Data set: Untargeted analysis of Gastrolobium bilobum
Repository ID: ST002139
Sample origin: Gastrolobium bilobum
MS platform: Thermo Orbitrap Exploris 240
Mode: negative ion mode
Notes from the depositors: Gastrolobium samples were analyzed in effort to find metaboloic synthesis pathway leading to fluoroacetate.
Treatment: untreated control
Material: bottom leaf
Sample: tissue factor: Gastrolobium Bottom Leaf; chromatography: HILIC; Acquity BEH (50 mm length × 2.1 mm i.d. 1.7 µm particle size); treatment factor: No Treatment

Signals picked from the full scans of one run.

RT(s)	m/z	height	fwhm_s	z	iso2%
83	210.041	2.5e5	2	-	-
83	199.887	2.0e5	3	-	-
83	68.996	1.2e5	3	-	-
83	126.881	1.2e5	5	-	-
83	465.153	1.0e5	1	-	-
83	517.193	1.0e5	1	-	-
83	264.921	8.9e4	1	-	-
83	184.907	8.1e4	1	-	-
83	378.869	6.2e4	2	-	-
83	290.898	5.2e4	1	-	-
83	186.905	5.2e4	1	-	-
83	492.172	3.6e5	1	1	-
83	339.130	1.9e5	1	-	-
83	245.053	1.8e5	1	-	-
83	503.177	1.1e5	1	-	-
83	225.044	9.6e4	2	-	-
83	271.921	8.6e4	5	-	-
83	128.878	8.5e4	3	-	-
83	174.012	8.0e4	4	-	-
83	171.986	6.3e4	2	-	-
83	197.007	5.6e4	1	-	-
83	366.857	9.1e4	8	-	-
83	289.088	4.8e4	1	-	-
83	118.993	2.7e5	14	-	-
83	193.013	1.5e5	2	-	-
83	340.837	1.4e5	6	-	-
83	271.030	7.0e4	2	-	-
83	337.843	6.7e4	3	-	-
83	225.024	6.4e4	2	-	-
83	275.880	5.9e4	6	-	-
83	265.851	5.6e4	7	-	-
83	174.865	5.5e4	3	-	-
83	305.002	5.4e4	2	-	-
83	220.032	5.6e5	2	-	-
83	285.909	9.1e4	7	-	-
83	195.010	5.0e4	1	-	-
84	336.859	2.0e5	13	-	-
84	307.856	4.9e4	3	-	-
84	161.842	5.2e4	4	-	-
84	158.847	1.1e5	6	-	-
84	497.167	7.2e4	1	-	-
84	96.020	6.3e4	4	-	-
84	248.582	5.2e4	1	-	-
84	339.838	3.6e5	8	-	-
84	386.841	2.8e5	7	-	-
84	341.835	1.3e5	8	-	-
84	68.996	1.3e5	1	-	-
84	405.140	7.0e4	3	-	-
84	324.073	4.8e4	2	-	-
84	168.067	2.9e5	2	1	-
84	227.060	7.1e4	3	-	-
84	253.093	5.6e4	2	-	-
84	325.862	5.0e4	7	-	-
85	422.131	1.3e5	3	-	-
85	360.094	6.5e4	1	-	-
85	432.151	5.4e4	2	-	-
85	451.138	4.1e5	1	1	37
85	211.082	3.0e5	3	-	-
85	370.099	1.6e5	1	-	-
85	529.154	1.3e5	1	-	-
85	251.020	7.8e4	3	-	-
85	457.139	5.0e4	1	-	-
85	93.008	5.0e5	5	-	-
85	429.177	2.5e5	2	1	-
85	138.860	1.2e5	8	-	-
85	227.055	8.6e4	2	-	-
85	549.201	7.7e4	1	-	-
85	51.241	5.5e4	1	-	-
85	53.129	5.3e4	1	-	-
85	293.939	5.0e4	1	-	-
85	228.073	1.7e5	2	-	-
85	203.051	1.2e5	3	-	-
85	474.128	5.8e4	1	-	-
85	404.847	4.9e4	3	-	-
85	180.900	2.8e5	6	-	-
85	165.077	2.7e5	3	-	-
85	279.070	1.6e5	2	-	-
85	350.073	1.2e5	2	-	-
85	364.872	6.8e4	3	-	-
85	343.080	5.5e4	1	-	-
85	331.933	5.0e4	5	-	-
85	201.054	3.4e5	2	-	-
85	182.897	1.0e5	4	-	-
85	408.823	6.9e4	5	-	-
85	213.017	6.3e4	2	-	-
85	129.976	5.4e4	2	-	-
85	482.789	5.2e4	2	-	-
85	394.074	4.9e4	1	-	-
85	136.910	9.3e4	6	-	-
85	326.903	5.9e4	3	-	-
85	191.932	5.7e4	7	-	-
85	356.120	5.4e4	2	-	-
86	287.090	5.5e5	2	1	34
86	146.966	2.3e5	3	-	-
86	258.916	2.2e5	3	-	-
86	365.107	2.2e5	2	1	-
86	166.833	9.2e4	6	-	-
86	337.843	5.9e4	2	-	-
86	339.130	5.2e4	2	-	-
86	136.863	6.0e5	11	-	-
86	170.833	1.4e5	4	-	-
86	376.812	8.2e4	6	-	-
86	388.841	6.3e4	4	-	-
86	415.103	5.0e4	1	-	-
86	226.801	8.5e4	11	-	-
86	326.830	7.8e4	5	-	-
86	68.996	1.4e5	1	-	-
86	224.803	1.4e5	7	-	-
86	421.165	9.6e4	1	-	-
86	342.104	2.1e5	3	-	-
86	265.068	1.8e5	1	-	-
86	335.891	1.3e5	2	-	-
86	168.836	8.9e4	8	-	-
86	172.831	8.4e4	9	-	-
86	238.049	7.1e4	1	-	-
86	240.036	5.4e4	2	-	-
86	316.065	5.1e4	1	-	-
86	451.218	1.3e5	2	-	-
86	226.012	9.0e4	5	-	-
86	142.982	7.2e4	3	-	-
86	441.190	6.3e4	2	-	-
87	468.209	2.1e5	1	-	-
87	326.109	1.6e5	1	-	-
87	299.090	1.1e5	1	-	-
87	368.084	6.7e4	1	-	-
87	309.046	5.9e4	2	-	-
87	69.241	2.2e5	1	-	-
87	309.119	2.0e5	2	-	-
87	174.013	5.7e4	5	-	-
87	145.051	5.2e4	6	-	-
87	171.066	5.7e5	1	1	-
87	403.115	2.9e5	1	1	-
87	429.177	1.8e5	1	1	-
87	175.025	1.6e5	3	-	-
87	217.072	6.1e4	2	-	-
87	479.160	5.3e4	1	-	-
87	76.240	4.9e4	3	-	-
87	355.125	5.7e5	1	1	-
87	69.241	3.3e5	1	-	-
87	147.066	2.7e5	2	-	-
87	117.019	2.5e5	3	-	-
87	468.128	1.6e5	1	-	-
87	182.984	1.1e5	1	-	-
88	345.096	5.7e5	2	1	38
88	432.151	2.0e5	1	-	-
88	423.112	1.8e5	2	1	-
88	191.056	7.0e4	1	-	-
88	495.147	2.6e5	2	1	-
88	168.067	6.3e4	2	-	-
88	147.030	5.0e4	2	-	-
88	68.996	1.3e5	2	-	-
88	162.839	1.1e5	1	-	-
88	187.098	6.8e4	13	-	-
88	100.905	5.3e4	3	-	-
88	216.088	4.8e4	4	-	-
88	189.858	6.7e4	1	-	-
88	159.887	6.3e4	9	-	-
88	191.020	3.9e5	2	1	-
88	325.114	1.0e5	3	-	-
88	129.936	8.8e4	3	-	-
88	737.155	8.2e4	2	1	-
88	143.035	6.5e4	2	-	-
88	273.025	4.8e4	1	-	-
89	669.167	3.8e5	2	1	-
89	69.241	3.8e5	1	-	-
89	175.061	3.6e5	2	1	-
89	355.104	2.7e5	1	1	-
89	343.140	2.4e5	1	-	-
89	315.085	1.0e5	3	-	-
89	69.352	9.8e4	2	-	-
89	385.114	9.4e4	2	-	-
89	441.140	8.8e4	1	-	-
89	502.214	7.1e4	2	-	-
89	293.176	5.5e4	5	-	-
89	135.042	5.2e4	3	-	-
89	79.018	5.1e4	2	-	-
89	485.224	4.9e4	2	-	-
89	198.077	4.9e4	2	-	-
89	334.093	7.7e4	1	-	-
89	142.897	5.9e4	5	-	-
89	388.092	4.1e5	1	1	-
89	371.102	2.0e5	1	-	-
89	439.089	5.2e4	1	-	-
89	363.070	5.2e4	2	-	-
89	691.149	4.9e4	4	-	-
89	361.073	1.7e5	1	-	-
89	251.021	9.3e4	2	-	-
89	297.119	1.0e5	2	-	-
89	287.090	6.4e4	2	-	-
89	215.039	5.3e4	1	-	-
89	392.120	5.2e4	1	-	-
90	269.031	2.2e5	1	-	-
90	261.000	9.3e4	1	-	-
90	165.023	1.4e5	13	-	-
90	267.083	1.0e5	2	-	-
90	501.160	5.1e4	1	-	-
90	450.162	3.6e5	1	1	-
90	98.907	1.1e5	5	-	-
90	343.080	5.9e4	1	-	-
90	436.110	4.9e4	1	-	-
90	204.088	2.5e5	3	-	-
90	423.143	1.2e5	1	-	-
90	314.109	5.9e4	2	-	-
90	390.108	5.7e4	1	-	-
90	66.010	8.6e4	4	-	-
90	500.163	6.8e4	1	-	-
90	122.976	5.4e4	10	-	-
90	80.002	5.4e4	6	-	-
90	192.841	5.0e4	10	-	-
90	182.978	5.9e4	3	-	-
90	235.082	2.7e5	2	-	-
90	130.051	5.0e4	2	-	-
91	173.046	6.0e4	4	-	-
91	94.981	2.9e5	1	-	-
91	122.061	9.4e4	2	-	-
91	376.089	4.9e5	1	1	-
91	449.203	8.4e4	1	-	-
91	411.129	7.0e4	1	-	-
91	65.906	5.4e4	2	-	-
91	311.931	5.2e4	2	-	-
91	298.078	5.2e4	2	-	-
91	184.984	5.0e4	10	-	-
91	656.147	2.8e5	2	1	-
91	629.128	2.7e5	1	1	38
91	287.009	1.3e5	1	-	-
91	214.072	5.8e4	1	-	-
91	369.130	5.6e4	1	-	-
91	353.109	4.8e4	3	-	-
91	93.008	4.7e5	1	-	-
91	144.046	5.9e4	1	-	-
91	309.934	9.2e4	2	-	-
91	283.987	5.3e4	1	-	-
91	531.172	1.0e5	2	-	-
92	413.218	8.2e4	1	-	-
92	194.989	6.9e4	10	-	-
92	146.923	6.2e4	5	-	-
92	68.996	1.8e5	4	-	-
92	336.859	1.4e5	5	-	-
92	370.100	1.3e5	2	-	-
92	386.841	2.4e5	6	-	-
92	146.966	1.6e5	7	-	-
92	230.103	7.8e4	2	-	-
92	343.080	6.8e4	1	-	-
92	182.999	6.3e4	4	-	-
92	145.014	5.5e4	1	-	-
92	355.009	1.6e5	9	-	-
92	199.038	1.4e5	1	-	-
92	245.984	1.3e5	7	-	-
92	331.933	5.2e4	5	-	-
92	197.890	1.6e5	4	-	-
92	407.110	1.3e5	1	-	-
92	192.034	8.3e4	1	-	-
92	199.887	6.7e4	5	-	-
92	128.878	6.6e4	5	-	-
92	93.008	5.2e5	1	-	-
92	284.062	2.6e5	2	-	-
92	351.120	1.8e5	2	-	-
92	401.109	1.4e5	1	-	-
92	418.099	1.3e5	1	-	-
92	209.067	7.8e4	2	-	-
92	227.003	4.8e4	1	-	-
93	257.043	2.5e5	2	1	32
93	341.835	1.9e5	7	-	-
93	221.067	1.2e5	2	-	-
93	247.072	1.1e5	3	-	-
93	391.080	1.0e5	1	-	-
93	335.059	6.4e4	2	-	-
93	267.953	5.2e4	1	-	-
93	214.880	2.7e5	5	-	-
93	102.949	1.0e5	6	-	-
93	189.034	7.9e4	2	-	-
93	366.857	7.1e4	4	-	-
93	333.083	5.7e4	1	-	-
93	403.161	5.6e4	1	-	-
93	350.073	5.5e4	1	-	-
93	388.088	1.3e5	1	-	-
93	243.172	1.0e5	1	-	-
93	216.877	1.0e5	7	-	-
93	306.016	9.8e4	9	-	-
93	361.070	8.4e4	1	-	-
93	174.865	5.5e4	5	-	-
93	347.832	4.8e4	2	-	-
93	371.099	9.0e4	1	-	-
93	287.002	8.5e4	2	-	-
93	207.919	8.2e4	6	-	-
93	408.823	7.4e4	6	-	-
93	182.021	5.0e4	3	-	-
93	340.838	1.3e5	7	-	-
93	461.166	7.3e4	1	-	-
93	143.865	7.0e4	5	-	-
93	388.841	5.6e4	2	-	-
93	254.007	5.2e4	5	-	-
93	238.858	5.2e4	3	-	-
93	182.897	1.1e5	7	-	-
93	252.018	7.2e4	2	-	-
93	96.970	5.0e4	6	-	-
93	325.078	1.4e5	5	-	-
93	277.156	9.6e4	1	-	-
93	376.812	8.4e4	7	-	-
93	326.830	7.0e4	7	-	-
93	227.003	5.6e4	2	-	-
93	80.002	5.6e4	2	-	-
94	227.061	4.8e4	1	-	-
94	344.979	1.1e5	11	-	-
94	231.947	8.7e4	2	-	-
94	293.176	4.7e4	2	-	-
94	335.891	1.7e5	6	-	-
94	296.981	1.4e5	8	-	-
94	240.871	6.2e4	5	-	-
94	145.051	4.9e4	2	-	-
94	244.083	9.7e4	2	-	-
94	406.099	8.0e4	1	-	-
94	362.875	6.6e4	4	-	-
94	63.993	4.9e4	4	-	-
94	496.131	2.2e5	1	-	-
94	479.141	2.1e5	1	-	-
94	342.836	4.9e4	4	-	-
94	364.872	4.7e4	5	-	-
94	133.051	5.6e5	6	-	-
94	183.992	3.3e5	26	-	-
94	469.112	3.1e5	1	1	26
94	267.073	1.7e5	1	-	-
94	157.872	1.2e5	7	-	-
94	285.909	9.7e4	3	-	-
94	173.004	6.0e4	9	-	-
95	180.900	3.0e5	7	-	-
95	239.903	6.0e4	7	-	-
95	184.984	5.6e4	6	-	-
95	129.019	1.4e5	5	-	-
95	129.976	5.6e4	3	-	-
95	165.837	5.1e4	3	-	-
95	339.838	5.3e5	7	-	-
95	161.009	8.9e4	1	-	-
95	273.891	1.1e5	5	-	-
95	182.983	1.1e5	1	-	-
95	126.905	9.6e4	12	-	-
95	203.937	7.8e4	4	-	-
95	248.959	6.9e4	5	-	-
95	356.084	6.8e4	2	-	-
95	431.119	5.5e4	1	-	-
95	187.855	5.3e4	2	-	-
95	317.046	4.9e4	2	-	-
95	349.867	9.7e4	8	-	-
95	187.019	6.8e4	5	-	-
95	189.030	5.4e4	1	-	-
95	311.169	5.0e4	4	-	-
95	235.926	3.4e5	30	-	-
95	283.104	1.5e5	1	-	-
95	315.050	7.9e4	3	-	-
95	140.986	6.2e4	5	-	-
96	293.049	3.7e5	4	-	-
96	258.916	2.4e5	7	-	-
96	212.979	2.0e5	11	-	-
96	273.075	1.9e5	1	-	-
96	300.094	1.5e5	1	-	-
96	275.071	6.4e4	1	-	-
96	180.973	4.8e4	4	-	-
96	147.066	1.9e5	3	-	-
96	438.125	1.5e5	1	-	-
96	188.933	1.1e5	9	-	-
96	368.112	4.0e5	1	-	-
96	395.131	3.7e5	1	1	-
96	225.062	2.1e5	2	-	-
96	411.106	1.5e5	1	-	-
96	446.128	1.1e5	1	-	-
96	313.114	7.7e4	4	-	-
96	207.051	6.3e4	5	-	-
96	342.068	5.6e4	1	-	-
96	168.981	5.2e4	13	-	-
96	378.141	5.2e5	1	1	-
96	332.135	2.0e5	1	-	-
96	421.135	1.4e5	1	-	-
96	370.109	1.4e5	1	-	-
96	362.970	4.9e5	20	-	-
96	168.989	9.9e4	8	-	-
96	301.070	5.7e4	1	-	-
96	179.056	3.7e5	4	-	-
96	318.980	1.6e5	10	-	-
96	324.060	9.4e4	1	-	-
96	223.909	8.8e4	4	-	-
96	195.051	6.8e4	5	-	-
96	228.088	6.6e4	2	-	-
96	328.089	5.4e4	1	-	-
96	194.924	5.2e4	7	-	-
96	155.874	1.8e5	7	-	-
96	113.989	1.4e5	10	-	-
96	224.803	1.4e5	7	-	-
96	192.929	1.2e5	4	-	-
96	343.046	9.7e4	4	-	-
96	334.089	9.2e4	1	-	-
96	170.997	8.8e4	1	-	-
96	316.875	5.9e4	3	-	-
96	472.834	5.8e4	6	-	-
96	347.832	5.2e4	4	-	-
97	358.099	5.5e5	1	1	-
97	233.930	4.7e5	6	-	-
97	409.097	1.0e5	1	-	-
97	351.080	9.6e4	1	-	-
97	395.094	7.6e4	1	-	-
97	210.077	6.7e4	1	-	-
